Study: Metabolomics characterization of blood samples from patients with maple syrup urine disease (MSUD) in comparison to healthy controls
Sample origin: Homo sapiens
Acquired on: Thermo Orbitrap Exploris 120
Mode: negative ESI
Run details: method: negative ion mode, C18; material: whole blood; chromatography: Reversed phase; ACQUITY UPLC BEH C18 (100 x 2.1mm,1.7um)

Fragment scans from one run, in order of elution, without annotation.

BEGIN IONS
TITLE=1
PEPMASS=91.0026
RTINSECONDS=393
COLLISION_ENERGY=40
80.132 100
59.633 80
END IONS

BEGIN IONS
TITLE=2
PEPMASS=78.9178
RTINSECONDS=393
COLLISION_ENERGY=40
78.918 100
78.939 1
78.958 1
78.898 1
END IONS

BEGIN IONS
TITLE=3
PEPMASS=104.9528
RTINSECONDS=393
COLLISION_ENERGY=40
63.214 100
68.819 100
76.602 100
80.141 94
78.071 93
93.385 90
50.877 87
70.635 86
59.304 85
65.544 85
73.854 84
68.238 83
88.810 82
56.649 81
90.027 81
62.394 79
69.221 76
73.814 75
END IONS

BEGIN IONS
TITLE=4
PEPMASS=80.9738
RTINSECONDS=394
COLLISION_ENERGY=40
80.916 100
END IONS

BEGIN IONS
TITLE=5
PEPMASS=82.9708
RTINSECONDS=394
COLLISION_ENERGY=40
51.960 100
57.051 90
79.910 87
67.008 82
76.055 71
END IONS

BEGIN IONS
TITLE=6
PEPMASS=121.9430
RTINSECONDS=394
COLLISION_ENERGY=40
61.987 100
121.943 4
63.992 3
86.145 1
END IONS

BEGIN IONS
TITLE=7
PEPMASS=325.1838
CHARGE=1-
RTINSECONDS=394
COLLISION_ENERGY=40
325.184 100
183.011 38
92.927 12
184.017 8
61.987 5
119.946 3
94.924 3
59.013 2
170.005 2
150.885 2
208.847 1
149.926 1
77.933 1
END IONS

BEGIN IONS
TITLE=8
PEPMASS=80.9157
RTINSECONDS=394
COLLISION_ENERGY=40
80.916 100
80.939 1
80.894 1
END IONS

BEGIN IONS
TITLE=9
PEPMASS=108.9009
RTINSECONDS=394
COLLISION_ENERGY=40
108.901 100
78.208 21
55.592 20
END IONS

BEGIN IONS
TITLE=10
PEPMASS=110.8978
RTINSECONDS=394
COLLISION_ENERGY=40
110.898 100
68.995 59
END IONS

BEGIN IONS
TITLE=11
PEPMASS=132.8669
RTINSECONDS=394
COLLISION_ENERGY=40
115.920 100
132.867 33
99.925 25
100.933 17
116.920 14
97.930 3
101.932 2
117.919 2
92.024 1
118.900 1
115.948 1
END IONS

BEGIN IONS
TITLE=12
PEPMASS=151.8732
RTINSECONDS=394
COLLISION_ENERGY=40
94.924 100
151.873 88
92.927 45
118.899 9
120.896 6
END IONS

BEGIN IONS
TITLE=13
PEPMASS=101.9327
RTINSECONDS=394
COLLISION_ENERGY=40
101.934 100
74.961 8
83.231 6
53.879 5
END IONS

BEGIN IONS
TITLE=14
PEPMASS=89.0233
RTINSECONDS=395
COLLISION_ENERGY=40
89.023 100
71.013 2
64.093 2
80.063 2
END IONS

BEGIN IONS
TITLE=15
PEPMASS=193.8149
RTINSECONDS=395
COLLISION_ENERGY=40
160.841 100
158.846 10
193.815 4
END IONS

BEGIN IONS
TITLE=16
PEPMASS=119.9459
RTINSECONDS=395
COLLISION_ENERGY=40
61.987 100
119.946 3
END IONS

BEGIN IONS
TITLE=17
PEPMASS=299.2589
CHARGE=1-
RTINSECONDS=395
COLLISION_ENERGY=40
299.259 100
253.253 46
92.927 19
94.924 7
254.257 6
121.942 4
251.236 3
119.947 3
59.013 2
61.987 2
186.957 2
168.958 2
96.921 2
89.925 2
END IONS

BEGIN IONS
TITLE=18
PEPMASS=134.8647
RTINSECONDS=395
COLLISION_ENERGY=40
99.925 100
61.987 22
END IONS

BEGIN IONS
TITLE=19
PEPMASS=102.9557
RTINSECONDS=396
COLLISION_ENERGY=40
61.987 100
74.961 81
END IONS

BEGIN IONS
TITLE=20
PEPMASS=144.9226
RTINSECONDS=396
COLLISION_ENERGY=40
61.987 100
100.933 1
115.920 1
END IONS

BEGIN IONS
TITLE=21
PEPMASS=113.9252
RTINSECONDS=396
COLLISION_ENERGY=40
99.925 100
113.925 34
97.930 11
END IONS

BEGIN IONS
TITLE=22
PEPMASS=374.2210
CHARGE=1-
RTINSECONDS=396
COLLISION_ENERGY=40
61.987 100
374.222 90
303.090 79
94.924 54
92.927 50
99.924 48
116.049 46
234.753 45
76.971 40
END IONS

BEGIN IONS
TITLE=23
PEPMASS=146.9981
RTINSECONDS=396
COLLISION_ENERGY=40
61.987 100
END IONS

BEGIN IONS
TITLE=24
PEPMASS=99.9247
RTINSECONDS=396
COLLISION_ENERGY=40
99.925 100
83.930 1
END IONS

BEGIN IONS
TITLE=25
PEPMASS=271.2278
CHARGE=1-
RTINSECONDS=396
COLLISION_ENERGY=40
271.228 100
225.222 54
94.924 23
92.927 10
226.224 8
152.883 6
223.207 5
96.921 5
154.880 3
212.839 2
210.844 1
253.218 1
225.264 1
END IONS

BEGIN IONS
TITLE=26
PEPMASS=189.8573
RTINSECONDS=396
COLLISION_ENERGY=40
143.864 100
61.987 18
145.862 16
189.857 12
161.875 12
148.043 3
121.945 2
115.920 2
51.902 2
143.844 2
END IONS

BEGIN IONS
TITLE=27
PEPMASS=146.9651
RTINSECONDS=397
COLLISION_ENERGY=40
61.987 100
146.965 1
END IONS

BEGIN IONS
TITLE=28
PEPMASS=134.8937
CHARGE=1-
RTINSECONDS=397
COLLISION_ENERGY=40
134.894 100
99.925 5
61.987 1
END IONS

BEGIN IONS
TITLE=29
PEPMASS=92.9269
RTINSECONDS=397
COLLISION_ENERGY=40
92.927 100
56.087 1
END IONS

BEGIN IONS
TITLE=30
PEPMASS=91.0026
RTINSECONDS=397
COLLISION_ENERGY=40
73.567 100
52.818 75
END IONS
